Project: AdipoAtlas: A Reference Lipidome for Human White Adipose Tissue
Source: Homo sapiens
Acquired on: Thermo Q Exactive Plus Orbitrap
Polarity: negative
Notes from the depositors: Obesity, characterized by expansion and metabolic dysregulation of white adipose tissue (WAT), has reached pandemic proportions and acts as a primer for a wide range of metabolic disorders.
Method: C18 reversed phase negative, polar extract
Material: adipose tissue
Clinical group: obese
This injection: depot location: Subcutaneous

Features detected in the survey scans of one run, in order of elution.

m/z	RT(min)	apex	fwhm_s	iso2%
135.902	0.54	9.8e4	9	-
624.707	0.54	9.2e4	4	-
180.982	0.54	8.1e4	20	-
233.927	0.54	5.8e4	16	-
241.946	0.54	5.7e4	21	-
296.839	0.54	5.0e4	5	-
404.846	0.55	2.0e5	11	-
618.764	0.55	1.1e5	6	31
474.780	0.55	8.6e4	5	-
221.025	0.55	7.5e4	21	-
109.029	0.55	5.9e4	23	-
538.746	0.55	5.7e4	6	-
690.693	0.55	4.4e4	6	-
242.793	0.55	3.8e4	4	-
521.773	0.56	2.1e5	7	-
185.011	0.56	8.6e4	15	-
124.004	0.56	7.3e4	20	-
223.902	0.56	5.7e4	6	-
343.820	0.56	4.5e4	6	-
406.846	0.56	4.2e4	17	-
443.757	0.56	3.9e4	6	-
464.821	0.56	3.7e4	5	-
480.772	0.56	3.6e4	4	-
205.933	0.56	3.3e4	15	-
225.897	0.57	9.5e5	21	-
197.902	0.57	4.0e5	21	-
227.894	0.57	3.1e5	21	-
150.983	0.57	3.1e5	22	-
179.981	0.57	1.8e5	21	-
316.801	0.57	1.7e5	11	-
199.899	0.57	1.5e5	20	-
123.009	0.57	1.3e5	19	-
152.978	0.57	1.0e5	18	-
492.771	0.57	9.3e4	7	-
478.776	0.57	8.5e4	7	-
198.803	0.57	8.2e4	4	-
376.851	0.57	7.4e4	11	-
544.763	0.57	5.0e4	6	-
178.982	0.57	4.0e4	7	-
111.009	0.57	3.7e4	26	-
123.902	0.58	3.0e5	22	-
420.841	0.58	8.4e4	16	-
122.894	0.58	5.4e4	21	-
519.778	0.58	4.5e4	8	-
606.733	0.59	4.4e4	8	-
304.909	0.60	1.8e5	16	-
589.761	0.60	6.2e4	9	-
523.774	0.60	4.7e4	6	-
456.788	0.60	4.3e4	5	-
488.807	0.60	3.8e4	9	-
320.886	0.60	5.2e5	21	-
228.070	0.60	4.6e5	30	-
375.843	0.60	2.0e5	12	-
534.804	0.60	1.8e5	12	18
239.949	0.60	1.6e5	21	-
443.831	0.60	1.3e5	17	-
437.814	0.60	6.5e4	12	-
153.912	0.60	4.8e4	20	-
524.775	0.60	4.4e4	16	-
318.891	0.60	3.5e4	20	-
141.056	0.60	3.4e4	24	-
472.833	0.61	3.4e5	14	-
258.916	0.61	3.2e5	22	-
172.007	0.61	1.6e5	29	-
318.798	0.61	1.0e5	13	-
540.821	0.61	9.1e4	18	-
186.003	0.61	6.3e4	10	-
470.838	0.61	4.6e4	15	-
224.039	0.61	4.6e4	15	-
112.004	0.61	4.4e4	21	-
471.836	0.61	3.3e4	11	-
346.890	0.63	4.8e4	20	-
213.873	0.63	3.3e4	20	-
230.766	0.64	4.4e5	20	-
234.761	0.65	3.8e5	20	-
236.759	0.65	1.2e5	20	-
505.801	0.66	5.8e4	14	-
148.939	0.66	4.6e4	15	-
602.792	0.66	6.5e4	16	-
332.660	0.66	4.7e4	17	-
456.861	0.67	1.1e5	17	-
322.887	0.67	4.6e4	18	-
474.833	0.67	4.5e4	20	-
511.818	0.67	4.2e4	15	-
232.764	0.68	6.3e5	20	-
462.805	0.68	7.3e4	17	-
524.849	0.68	6.2e4	17	-
330.662	0.68	5.0e4	17	-
198.803	0.68	3.9e4	4	-
359.871	0.68	3.8e4	17	-
189.858	0.69	5.6e4	18	-
275.906	0.69	4.2e4	19	-
388.874	0.72	1.8e5	19	-
187.861	0.72	9.0e4	19	-
209.834	0.72	4.6e4	17	-
294.880	0.72	4.2e4	18	-
365.883	0.72	3.6e4	19	-
670.779	0.72	3.5e4	16	-
324.908	0.72	3.3e4	18	-
178.949	0.74	5.1e4	24	-
125.873	0.75	2.5e5	19	-
226.966	0.75	7.6e4	9	-
176.962	0.75	7.1e4	18	-
189.871	0.75	5.2e4	20	-
332.860	0.75	4.7e4	16	-
117.019	0.75	4.6e4	23	-
310.858	0.76	9.0e4	18	-
112.999	0.76	6.1e4	33	-
215.868	0.77	5.6e5	20	66
127.870	0.77	1.6e5	19	-
372.901	0.77	4.1e4	15	-
198.803	0.77	3.6e4	3	-
378.845	0.78	3.4e4	17	-
164.927	0.79	9.1e4	17	-
187.873	0.79	7.4e4	20	-
219.862	0.79	6.0e4	19	-
222.985	0.79	4.2e4	21	-
207.837	0.79	1.4e5	17	-
205.840	0.79	1.4e5	15	-
146.961	0.79	1.3e5	20	-
371.901	0.79	6.4e4	18	-
176.979	0.79	3.6e4	19	-
288.937	0.81	4.8e4	15	-
191.946	0.82	4.6e4	17	-
291.884	0.82	4.0e4	19	-
130.984	0.82	3.5e4	20	-
248.900	0.82	3.4e4	13	-
304.914	0.85	1.0e5	16	-
160.976	0.85	4.8e4	18	-
218.963	0.85	3.4e4	6	-
256.955	0.85	4.1e5	5	-
242.943	0.85	2.9e5	16	-
239.903	0.85	2.0e5	5	-
229.874	0.85	1.7e5	5	-
228.960	0.85	1.6e5	5	-
285.908	0.85	6.4e4	5	-
275.880	0.85	6.4e4	5	-
231.871	0.85	6.2e4	4	-
288.927	0.85	5.4e4	4	-
257.914	0.85	4.5e4	4	-
340.836	0.85	3.6e4	4	-
112.986	0.86	1.0e6	17	-
219.845	0.86	9.8e4	5	-
210.950	0.86	7.3e4	5	-
272.883	0.86	3.9e4	3	-
172.958	0.87	2.4e5	5	-
232.925	0.87	7.3e4	5	-
221.842	0.87	6.2e4	5	-
265.851	0.87	4.7e4	4	-
326.903	0.88	4.1e5	54	-
378.918	0.88	2.3e5	2	-
310.931	0.88	1.6e5	14	-
446.906	0.88	1.3e5	3	-
514.893	0.88	1.3e5	3	-
248.887	0.88	7.1e4	19	-
365.888	0.88	5.7e4	4	-
318.871	0.88	5.6e4	4	-
395.894	0.88	4.8e4	3	-
392.895	0.88	4.7e4	3	-
368.889	0.88	4.7e4	3	-
398.887	0.88	4.1e4	4	-
322.904	0.88	3.5e4	3	-
411.881	0.88	3.3e4	19	-
160.842	0.89	3.7e5	4	-
162.839	0.89	3.5e5	4	-
170.871	0.89	2.9e5	23	-
126.881	0.89	2.6e5	22	-
384.862	0.89	2.5e5	3	-
172.868	0.89	1.9e5	23	-
316.874	0.89	1.6e5	4	-
164.836	0.89	1.2e5	4	-
386.858	0.89	7.6e4	4	-
128.878	0.90	1.8e5	20	-
762.773	0.92	3.4e4	6	-
976.764	0.92	6.1e4	7	-
978.761	0.92	5.8e4	6	-
909.777	0.92	3.9e4	4	-
914.790	0.92	3.4e4	6	-
157.871	0.93	4.7e4	4	-
182.810	0.94	7.2e4	10	-
811.810	0.94	4.9e4	5	-
155.035	0.94	3.9e4	14	-
807.794	0.94	3.9e4	3	-
1049.764	0.94	3.7e4	4	-
164.002	0.94	3.6e4	4	-
180.813	0.95	1.2e5	10	-
119.907	0.95	9.5e4	6	-
163.897	0.95	9.0e4	6	-
913.791	0.95	5.2e4	6	-
146.966	0.96	2.8e5	7	-
163.088	0.96	1.6e5	7	-
335.061	0.96	1.3e5	6	-
424.833	0.96	8.7e4	3	-
696.783	0.96	8.0e4	6	-
777.816	0.96	7.5e4	4	-
812.809	0.96	7.0e4	5	-
166.964	0.96	6.8e4	7	-
842.786	0.96	6.7e4	7	-
313.880	0.96	5.8e4	5	-
196.028	0.96	5.2e4	6	-
743.823	0.96	5.1e4	8	-
165.894	0.96	4.9e4	7	-
680.850	0.96	4.8e4	10	-
1046.749	0.96	4.7e4	6	-
1050.765	0.96	4.2e4	4	-
170.944	0.97	1.1e6	5	-
646.856	0.97	9.9e5	5	29
136.863	0.97	9.6e5	15	-
298.887	0.97	9.1e5	4	-
228.903	0.97	8.7e5	4	-
724.872	0.97	7.9e5	11	-
432.865	0.97	7.8e5	3	-
364.877	0.97	7.8e5	3	-
500.852	0.97	7.0e5	4	54
714.844	0.97	6.6e5	7	36
197.963	0.97	6.4e5	5	-
178.815	0.97	5.8e5	12	-
568.840	0.97	5.8e5	4	-
224.803	0.97	5.7e5	3	-
333.938	0.97	5.7e5	5	-
230.900	0.97	5.3e5	4	-
110.976	0.97	5.3e5	6	-
434.862	0.97	4.7e5	3	-
366.874	0.97	4.3e5	4	-
782.831	0.97	4.2e5	8	27
401.925	0.97	4.1e5	5	-
570.837	0.97	3.8e5	4	-
136.862	0.97	3.6e5	14	-
636.827	0.97	3.6e5	6	-
172.941	0.97	3.4e5	5	-
704.815	0.97	2.6e5	6	-
323.909	0.97	2.5e5	4	-
267.073	0.97	2.3e5	11	-
638.824	0.97	2.2e5	5	-
286.861	0.97	2.2e5	3	-
605.888	0.97	2.1e5	4	-
706.812	0.97	1.9e5	3	-
288.858	0.97	1.8e5	4	-
459.884	0.97	1.8e5	4	-
918.806	0.97	1.7e5	11	34
356.846	0.97	1.7e5	2	-
158.959	0.97	1.6e5	5	-
527.871	0.97	1.5e5	4	-
341.109	0.97	1.5e5	6	-
391.897	0.97	1.5e5	4	-
490.824	0.97	1.5e5	3	-
772.802	0.97	1.5e5	7	76
560.808	0.97	1.4e5	3	-
986.793	0.97	1.4e5	9	38
300.884	0.97	1.3e5	4	-
422.836	0.97	1.3e5	4	-
840.789	0.97	1.3e5	6	-
160.915	0.97	1.2e5	4	-
492.821	0.97	1.2e5	4	-
787.845	0.97	1.2e5	11	-
558.811	0.97	1.2e5	5	-
255.922	0.97	1.1e5	5	-
626.799	0.97	1.1e5	3	-
228.798	0.97	1.1e5	5	-
225.062	0.97	1.1e5	8	-
455.102	0.97	1.1e5	8	-
908.777	0.97	1.0e5	4	-
354.849	0.97	1.0e5	4	-
188.935	0.97	1.0e5	5	-
628.796	0.97	9.2e4	6	-
232.897	0.97	9.2e4	3	-
748.837	0.97	9.1e4	8	-
220.871	0.97	9.1e4	3	-
817.823	0.97	8.7e4	5	-
124.991	0.97	8.6e4	5	-
393.893	0.97	8.5e4	3	-
595.859	0.97	8.4e4	5	-
504.846	0.97	8.3e4	3	-
215.033	0.97	8.3e4	5	-
572.834	0.97	7.8e4	3	-
694.786	0.97	7.7e4	6	-
166.018	0.97	7.3e4	5	-
368.872	0.97	7.2e4	3	-
436.859	0.97	7.1e4	4	-
529.868	0.97	6.3e4	3	-
101.981	0.97	6.2e4	4	-
162.912	0.97	6.1e4	3	-
845.803	0.97	5.9e4	6	-
278.829	0.97	5.8e4	2	-
846.802	0.97	5.6e4	5	-
163.043	0.97	5.2e4	13	-
764.770	0.97	5.1e4	7	-
370.927	0.97	4.8e4	3	-
140.968	0.97	4.5e4	5	-
381.868	0.97	4.4e4	3	-
898.747	0.97	4.4e4	5	-
377.086	0.97	4.3e4	4	-
358.843	0.97	3.6e4	3	-
517.842	0.97	3.6e4	3	-
139.004	0.97	3.3e4	7	-
119.947	0.98	5.5e5	4	-
792.860	0.98	4.3e5	11	-
176.817	0.98	4.1e5	11	-
265.950	0.98	4.1e5	4	-
469.913	0.98	3.5e5	5	-
157.872	0.98	3.0e5	4	-
537.900	0.98	2.8e5	4	-
850.818	0.98	2.3e5	11	36
121.944	0.98	2.1e5	4	-
387.114	0.98	1.9e5	10	-
312.968	0.98	1.4e5	5	-
139.007	0.98	1.2e5	13	-
753.851	0.98	1.2e5	9	-
159.869	0.98	1.2e5	6	-
148.904	0.98	1.1e5	5	-
325.906	0.98	1.1e5	3	-
218.874	0.98	1.1e5	3	-
146.906	0.98	1.0e5	5	-
821.839	0.98	1.0e5	10	-
957.813	0.98	9.8e4	7	-
923.820	0.98	9.8e4	9	-
1054.780	0.98	9.0e4	10	-
673.875	0.98	8.4e4	7	-
884.812	0.98	8.1e4	4	-
604.871	0.98	8.0e4	7	-
103.976	0.98	7.1e4	8	-
526.855	0.98	6.7e4	5	-
910.774	0.98	6.6e4	6	-
290.856	0.98	6.3e4	4	-
131.950	0.98	6.2e4	6	-
220.907	0.98	6.1e4	5	-
1122.766	0.98	5.9e4	10	-
174.926	0.98	5.9e4	7	-
952.799	0.98	5.7e4	10	-
663.846	0.98	5.5e4	5	-
741.862	0.98	5.4e4	6	-
180.067	0.98	5.2e4	9	-
164.039	0.98	5.1e4	6	-
168.934	0.98	5.1e4	3	-
461.881	0.98	4.3e4	6	-
180.033	0.98	4.3e4	6	-
270.751	0.98	3.8e4	5	-
762.346	0.98	3.4e4	4	-
135.031	0.98	7.5e5	11	-
226.802	0.98	2.6e5	5	-
229.941	0.98	1.4e5	6	-
380.955	0.98	1.3e5	5	-
196.011	0.98	1.1e5	7	-
211.018	0.98	1.1e5	7	-
198.049	0.98	9.6e4	7	-
1190.754	0.98	8.5e4	8	-
468.896	0.98	7.4e4	6	-
523.089	0.98	5.7e4	6	-
685.864	0.98	5.4e4	10	-
1258.740	0.98	5.2e4	7	-
1088.773	0.98	4.7e4	6	-
184.916	0.98	4.4e4	11	-
312.095	0.98	4.3e4	9	-
709.829	0.98	4.2e4	7	-
929.837	0.98	4.2e4	10	-
350.945	0.98	3.6e4	13	-
155.874	0.99	9.0e5	6	-
126.905	0.99	4.8e5	5	-
176.993	0.99	3.9e5	7	-
157.871	0.99	2.3e5	6	-
132.049	0.99	2.0e5	8	-
138.860	0.99	1.9e5	13	-
203.019	0.99	1.5e5	9	-
213.964	0.99	1.1e5	7	-
196.023	0.99	1.0e5	6	-
295.140	0.99	1.0e5	11	-
178.963	0.99	9.5e4	6	-
130.087	0.99	8.4e4	9	-
143.035	0.99	8.1e4	11	-
244.981	0.99	8.0e4	7	-
816.825	0.99	7.8e4	11	-
339.166	0.99	6.7e4	9	-
198.075	0.99	6.4e4	8	-
1020.786	0.99	6.3e4	9	-
962.828	0.99	6.0e4	9	-
1093.787	0.99	5.5e4	6	-
134.047	0.99	5.4e4	10	-
516.930	0.99	5.2e4	5	-
827.355	0.99	4.3e4	8	-
1044.750	0.99	3.9e4	9	-
145.062	0.99	3.7e4	7	-
137.035	1.00	3.7e5	10	-
855.833	1.00	1.3e5	7	-
271.006	1.00	1.2e5	8	-
179.056	1.00	9.9e4	7	-
112.947	1.00	9.1e4	8	-
889.826	1.00	8.6e4	7	-
749.836	1.00	8.2e4	8	-
487.305	1.00	7.2e4	11	-
536.884	1.00	7.2e4	6	-
400.909	1.00	7.1e4	5	-
169.051	1.00	6.9e4	15	-
152.083	1.00	6.8e4	10	-
248.003	1.00	5.7e4	7	-
822.341	1.00	5.4e4	5	-
319.101	1.00	5.3e4	4	-
403.048	1.00	5.2e4	8	-
322.904	1.00	5.0e4	9	-
264.934	1.00	3.7e4	4	-
860.847	1.01	2.6e5	12	-
